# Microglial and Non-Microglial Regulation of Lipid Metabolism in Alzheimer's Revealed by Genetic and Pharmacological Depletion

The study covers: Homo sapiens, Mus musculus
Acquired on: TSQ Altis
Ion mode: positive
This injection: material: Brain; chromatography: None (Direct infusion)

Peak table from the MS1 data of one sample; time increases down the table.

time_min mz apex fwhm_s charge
0.07 994.6 1.3e5 3 -
0.10 533.5 2.2e5 4 -
0.10 652.9 2.1e5 7 -
0.11 618.1 2.1e5 3 -
0.12 568.8 1.9e5 5 -
0.13 868.8 2.0e5 5 -
0.13 927.8 1.7e5 4 -
0.13 995.1 1.5e5 3 -
0.13 520.7 1.3e5 4 -
0.13 890.0 1.1e5 4 -
0.13 988.8 1.9e5 5 -
0.14 926.9 1.3e5 3 -
0.14 978.9 8.0e4 2 -
0.15 994.4 1.8e5 7 -
0.15 959.1 1.2e5 3 -
0.17 639.1 2.1e5 13 -
0.17 616.9 2.1e5 4 -
0.18 991.1 1.1e5 3 -
0.19 625.8 1.1e5 6 -
0.20 648.1 2.3e5 10 -
0.20 974.1 1.3e5 10 -
0.21 660.7 1.6e5 2 -
0.23 939.1 1.6e5 5 -
0.23 957.2 1.4e5 3 -
0.23 985.9 1.3e5 3 -
0.23 925.0 1.3e5 6 -
0.24 979.6 1.3e5 4 -
0.24 994.0 1.0e5 5 -
0.25 670.9 2.3e5 3 -
0.25 542.8 1.8e5 5 -
0.26 954.2 1.6e5 5 -
0.27 975.3 1.8e5 4 -
0.28 898.9 2.2e5 4 -
0.29 664.0 2.3e5 9 -
0.30 963.2 1.7e5 8 -
0.31 913.0 2.4e5 5 -
0.32 666.9 2.2e5 11 -
0.32 968.3 1.9e5 4 -
0.32 963.9 1.8e5 3 -
0.32 879.1 1.8e5 4 -
0.33 665.8 2.2e5 6 -
0.33 997.4 1.9e5 16 1
0.33 980.7 1.8e5 6 -
0.33 967.2 1.8e5 8 -
0.33 625.9 1.7e5 3 -
0.34 703.8 2.1e5 4 -
0.34 951.0 1.6e5 8 -
0.34 846.0 1.5e5 4 -
0.35 881.0 1.9e5 5 -
0.35 908.8 1.6e5 4 -
0.35 649.8 1.4e5 4 -
0.36 712.2 2.4e5 4 -
0.36 987.7 2.0e5 8 -
0.36 995.9 1.5e5 5 -
0.36 974.9 1.5e5 3 -
0.36 966.7 1.3e5 3 -
0.37 582.5 2.0e5 5 -
0.37 517.7 1.8e5 4 -
0.38 927.6 2.2e5 14 -
0.38 667.8 1.5e5 4 -
0.38 679.7 2.3e5 5 -
0.38 903.2 2.0e5 5 -
0.38 727.1 1.9e5 5 -
0.41 964.0 2.2e5 5 -
0.41 629.5 1.7e5 3 -
0.42 633.9 2.1e5 3 -
0.42 935.0 2.0e5 3 -
0.42 984.2 1.9e5 7 -
0.43 961.1 2.2e5 11 -
0.43 584.4 2.1e5 5 -
0.43 953.2 1.6e5 4 -
0.44 773.0 2.2e5 5 -
0.45 716.1 2.3e5 6 -
0.45 624.4 2.0e5 15 -
0.45 618.8 2.0e5 5 -
0.45 543.6 1.7e5 5 -
0.46 994.1 1.5e5 6 -
0.47 898.1 2.3e5 5 -
0.47 878.8 2.1e5 2 -
0.47 907.8 2.0e5 4 -
0.48 973.0 2.0e5 3 -
0.48 962.0 1.9e5 6 -
0.48 922.8 1.9e5 9 -
0.49 999.1 2.1e5 5 -
0.49 906.2 1.8e5 5 -
0.49 995.7 1.6e5 9 -
0.49 625.9 1.9e5 3 -
0.49 634.9 1.9e5 5 -
0.49 969.0 1.8e5 5 -
0.50 604.7 2.1e5 5 -
0.50 717.8 2.1e5 6 -
0.50 710.0 2.1e5 4 -
0.50 649.9 1.5e5 3 -
0.52 871.1 2.4e5 5 -
0.52 895.2 2.3e5 11 -
0.52 672.4 2.2e5 7 -
0.52 988.4 2.2e5 13 -
0.53 629.7 2.3e5 7 -
0.53 603.8 2.3e5 9 -
0.53 890.9 2.2e5 6 -
0.53 868.0 1.3e5 6 -
0.54 943.8 2.4e5 5 -
0.54 985.4 2.2e5 13 -
0.54 987.2 2.0e5 3 -
0.54 994.6 2.0e5 7 -
0.54 881.2 2.0e5 7 -
0.54 965.9 2.0e5 4 1
0.55 977.5 2.4e5 11 -
0.56 969.9 2.2e5 7 -
0.57 927.9 2.4e5 5 -
0.57 693.0 2.1e5 3 -
0.58 626.7 2.3e5 3 -
0.58 720.0 2.2e5 4 -
0.58 626.0 2.0e5 4 -
0.59 894.8 2.3e5 6 -
0.59 969.4 2.3e5 37 -
0.60 955.7 2.3e5 10 -
0.60 539.6 2.2e5 5 -
0.63 923.9 1.9e5 7 -
0.64 867.8 2.4e5 7 -
0.65 929.1 2.4e5 4 -
0.65 974.2 2.3e5 10 -
0.65 665.0 2.1e5 4 -
0.67 600.6 2.2e5 3 -
0.67 906.9 2.0e5 3 -
0.68 966.3 2.3e5 21 -
0.68 922.7 2.3e5 6 -
0.68 629.7 2.0e5 8 -
0.69 965.7 2.1e5 8 -
0.69 708.9 2.4e5 3 -
0.69 643.3 2.3e5 6 -
0.69 903.4 2.2e5 9 -
0.70 952.3 2.4e5 5 -
0.70 662.8 2.4e5 3 -
0.71 899.0 1.9e5 7 -
0.71 671.7 1.6e5 4 -
0.72 979.8 2.3e5 7 -
0.72 982.2 1.7e5 4 -
0.73 995.7 1.7e5 4 -
0.74 965.5 2.2e5 9 -
0.75 611.7 2.3e5 4 -
0.76 969.9 2.4e5 8 -
0.76 957.9 2.4e5 5 -
0.77 986.3 2.4e5 5 1
0.78 983.5 2.2e5 15 -
0.78 925.3 2.0e5 4 -
0.79 622.8 2.2e5 11 -
0.79 956.9 1.6e5 7 -
0.80 968.0 2.3e5 9 -
0.81 986.0 2.2e5 9 -
0.81 626.7 2.2e5 5 -
0.82 904.7 2.4e5 4 -
0.82 650.1 2.3e5 3 -
0.83 964.2 1.6e5 4 -
0.84 664.3 2.2e5 4 -
0.84 949.9 2.0e5 5 -
0.84 541.7 2.4e5 4 -
0.84 891.9 2.4e5 5 -
0.85 917.3 2.1e5 5 -
0.85 906.2 1.9e5 4 -
0.86 634.9 2.2e5 4 -
0.86 610.7 2.2e5 6 -
0.86 875.0 2.2e5 5 -
0.86 978.0 2.0e5 4 -
0.86 997.9 1.8e5 4 -
0.88 989.8 2.0e5 7 -
0.89 927.3 2.4e5 5 -
0.89 995.7 1.9e5 6 -
0.90 963.5 2.3e5 283 -
0.91 501.9 2.3e5 4 -
0.91 713.9 2.2e5 7 -
0.92 975.0 1.9e5 255 -
0.93 703.1 1.9e5 4 -
0.94 906.8 2.4e5 4 -
0.94 586.5 2.3e5 5 -
0.94 858.0 2.2e5 4 -
0.95 989.5 2.2e5 255 -
0.95 945.0 2.1e5 244 -
0.96 649.9 2.4e5 250 -
0.96 949.6 2.1e5 271 -
0.97 884.2 2.2e5 246 -
0.98 671.7 1.9e5 244 -
0.98 980.0 1.7e5 245 -
0.99 646.2 2.3e5 263 -
0.99 996.1 2.1e5 5 -
1.00 994.0 2.2e5 248 -
1.00 677.0 2.2e5 260 -
1.00 670.9 1.9e5 250 -
1.00 963.1 2.3e5 245 -
1.00 989.8 2.3e5 254 -
1.00 772.1 1.9e5 245 -
1.00 891.8 1.8e5 246 -
5.02 861.0 2.2e5 246 -
5.02 890.8 2.0e5 248 -
5.03 971.8 2.3e5 252 1
5.06 691.1 2.4e5 22 -
5.06 920.1 2.2e5 9 -
5.06 648.1 2.1e5 13 -
5.06 998.8 2.0e5 18 -
5.06 906.9 1.7e5 8 -
5.06 937.8 1.7e5 7 -
5.07 960.4 2.4e5 10 -
5.07 905.0 2.4e5 251 -
5.07 908.2 2.4e5 6 -
5.08 730.8 2.3e5 6 -
5.08 626.8 2.3e5 251 -
5.08 602.8 2.1e5 250 -
5.08 903.7 2.0e5 248 -
5.08 989.0 1.9e5 9 -
5.08 657.1 1.8e5 3 -
5.08 976.1 1.6e5 5 -
5.10 912.2 2.3e5 6 -
5.10 987.3 1.9e5 10 -
5.10 985.2 1.9e5 10 -
5.10 981.7 1.7e5 10 -
5.10 997.1 1.5e5 9 -
5.10 895.0 1.5e5 254 -
5.11 778.9 2.4e5 4 -
5.11 761.9 2.4e5 7 -
5.11 928.9 2.3e5 8 -
5.11 667.9 1.8e5 10 -
5.11 875.9 1.8e5 8 -
5.11 986.8 1.6e5 10 -
5.11 954.2 1.5e5 10 -
5.12 888.3 2.3e5 10 -
5.12 662.1 2.3e5 265 -
5.12 655.9 1.9e5 7 -
5.12 900.0 1.5e5 10 -
5.12 688.2 1.2e5 10 -
5.14 619.8 2.2e5 22 -
5.14 662.8 2.2e5 22 -
5.14 964.1 1.8e5 16 -
5.15 962.7 2.3e5 15 -
5.15 967.0 2.3e5 16 -
5.15 714.7 2.3e5 250 -
5.15 969.6 2.0e5 22 -
5.15 985.6 2.0e5 262 -
5.16 871.8 2.4e5 8 -
5.18 744.0 1.5e5 14 -
5.19 647.6 2.4e5 13 -
5.19 686.3 2.0e5 14 -
5.20 862.9 2.2e5 8 -
5.20 634.0 1.4e5 18 -
5.22 858.4 2.4e5 10 -
5.22 648.9 2.3e5 6 -
5.22 871.0 1.9e5 10 -
5.22 665.7 1.8e5 10 -
5.22 953.1 1.8e5 6 -
5.22 618.1 1.8e5 17 -
5.22 965.9 1.8e5 6 -
5.23 643.2 2.3e5 10 -
5.24 705.9 2.3e5 10 -
5.24 674.4 2.2e5 6 -
5.24 659.0 2.1e5 10 -
5.24 978.1 1.8e5 10 -
5.24 936.0 1.6e5 7 -
5.26 893.0 1.8e5 16 -
5.27 704.3 2.4e5 8 -
5.27 982.7 2.3e5 39 1
5.27 989.5 2.0e5 6 1
5.27 726.0 1.6e5 3 -
5.27 941.1 1.5e5 6 -
5.28 633.5 2.4e5 62 -
5.28 941.9 2.3e5 9 -
5.28 863.4 2.1e5 7 -
5.28 630.8 1.8e5 6 -
5.30 868.1 2.3e5 6 -
5.30 918.9 2.2e5 20 -
5.30 922.0 2.0e5 11 -
5.31 642.9 2.2e5 9 -
5.31 893.5 2.2e5 35 -
5.32 886.8 2.2e5 6 -
5.32 647.1 2.1e5 22 -
5.32 956.9 1.8e5 14 -
5.34 610.8 2.2e5 15 -
5.34 884.0 2.0e5 7 -
5.34 727.8 2.0e5 5 -
5.35 720.2 2.3e5 14 -
5.35 667.0 1.9e5 5 -
5.35 654.0 1.9e5 6 -
5.35 667.7 1.9e5 5 -
5.35 919.8 1.9e5 6 -
5.36 988.9 2.2e5 16 1
5.36 773.0 2.2e5 11 -
5.38 629.1 2.1e5 22 -
5.38 703.1 2.0e5 7 -
5.38 648.1 1.6e5 10 -
5.39 957.5 2.2e5 27 -
5.39 714.8 2.2e5 9 -
5.39 644.6 2.1e5 58 -
5.39 904.1 1.9e5 3 -
5.40 981.6 2.3e5 31 -
5.40 627.6 2.2e5 16 -
5.40 645.7 2.0e5 14 -
5.40 649.1 1.9e5 13 -
5.42 602.7 2.4e5 14 -
5.42 698.8 2.3e5 9 -
5.42 981.1 1.7e5 17 -
5.42 921.9 1.2e5 6 -
5.43 609.0 2.4e5 7 -
5.43 640.0 2.4e5 7 -
5.43 919.4 2.1e5 62 -
5.43 983.4 2.1e5 28 -
5.43 622.0 2.0e5 11 -
5.43 733.1 1.8e5 7 -
5.43 917.7 1.8e5 10 -
5.43 993.0 1.7e5 21 -
5.43 986.0 1.5e5 4 -
5.43 644.2 1.5e5 21 -
5.44 890.0 2.4e5 3 -
5.44 874.0 2.0e5 7 -
5.44 959.9 1.4e5 12 -
5.46 902.0 2.4e5 8 -
5.46 600.9 2.3e5 8 -
5.46 955.6 2.2e5 16 -
5.46 895.8 2.2e5 6 -
5.46 637.9 2.1e5 6 -
5.46 889.2 1.8e5 10 -
5.46 628.0 1.6e5 6 -
5.46 717.0 1.6e5 10 -
5.46 879.0 1.6e5 9 -
5.47 647.6 2.3e5 11 -
5.47 615.2 2.3e5 6 -
5.47 920.4 2.2e5 14 -
5.47 671.8 2.2e5 22 -
5.47 719.7 1.9e5 21 -
5.47 992.0 1.9e5 14 -
5.47 911.9 1.5e5 6 -
5.48 985.4 2.1e5 45 -
5.48 664.9 2.1e5 10 -
5.50 996.9 2.3e5 16 -
5.50 676.5 2.3e5 81 -
5.50 687.1 2.2e5 13 -
5.50 979.1 2.0e5 6 -
5.50 970.0 1.6e5 9 -
5.51 952.3 2.2e5 18 -
5.51 698.0 2.2e5 15 -
5.51 975.8 2.1e5 18 -
5.51 647.0 1.9e5 9 -
5.52 857.9 1.6e5 10 -
5.54 717.9 2.1e5 22 -
5.54 624.4 1.8e5 10 -
5.54 925.0 1.4e5 6 -
5.55 713.8 2.4e5 8 -
5.55 620.7 2.3e5 17 -
5.55 659.7 2.3e5 8 -
5.55 959.2 1.9e5 8 -
5.55 618.2 1.8e5 3 -
5.55 729.4 1.8e5 7 -
5.56 867.8 2.2e5 10 -
5.56 667.7 2.0e5 7 -
5.58 710.0 2.4e5 18 -
5.58 686.0 2.1e5 12 -
5.58 859.0 2.1e5 15 -
5.58 972.8 1.9e5 22 -
5.59 888.9 2.0e5 10 -
5.59 960.9 1.9e5 8 1
5.59 646.5 1.8e5 9 -
5.59 957.1 1.5e5 6 -
5.60 995.5 2.2e5 37 -
5.60 664.0 2.0e5 33 -
5.60 965.2 1.7e5 15 -
5.60 903.7 1.6e5 5 -
5.62 876.1 2.2e5 14 -
5.62 624.1 2.2e5 66 -
5.62 628.9 2.1e5 12 -
5.62 976.5 2.1e5 15 1
5.62 887.2 2.0e5 20 -
5.62 845.2 1.9e5 7 -
5.62 901.2 1.3e5 8 -
5.62 668.0 1.1e5 9 -
5.63 729.7 2.4e5 13 -
5.63 883.1 2.3e5 8 -
5.63 678.5 1.8e5 11 -
5.63 908.1 1.6e5 10 -
5.64 609.9 2.1e5 13 -
5.64 971.9 2.1e5 10 -
5.64 969.8 1.9e5 18 -
5.64 906.0 1.8e5 9 -
5.64 941.9 1.7e5 20 -
5.66 990.1 2.1e5 10 -
5.66 919.8 1.8e5 11 -
5.66 987.0 1.8e5 7 -
5.67 955.3 2.1e5 12 1
5.67 634.1 1.9e5 5 -
5.67 954.1 1.6e5 27 -
5.68 927.5 2.3e5 6 -
5.68 913.0 1.8e5 6 -
5.70 997.1 2.3e5 6 -
5.70 659.3 1.9e5 12 -
5.71 638.2 2.4e5 11 -
5.71 685.9 2.3e5 3 -
5.71 715.6 2.2e5 34 -
5.71 629.9 2.0e5 9 -
5.72 984.5 2.4e5 51 -
5.72 622.9 2.1e5 11 -
5.72 962.3 2.0e5 18 -
5.74 656.3 2.2e5 22 -
5.74 673.0 1.9e5 13 -
5.74 633.2 1.8e5 14 -
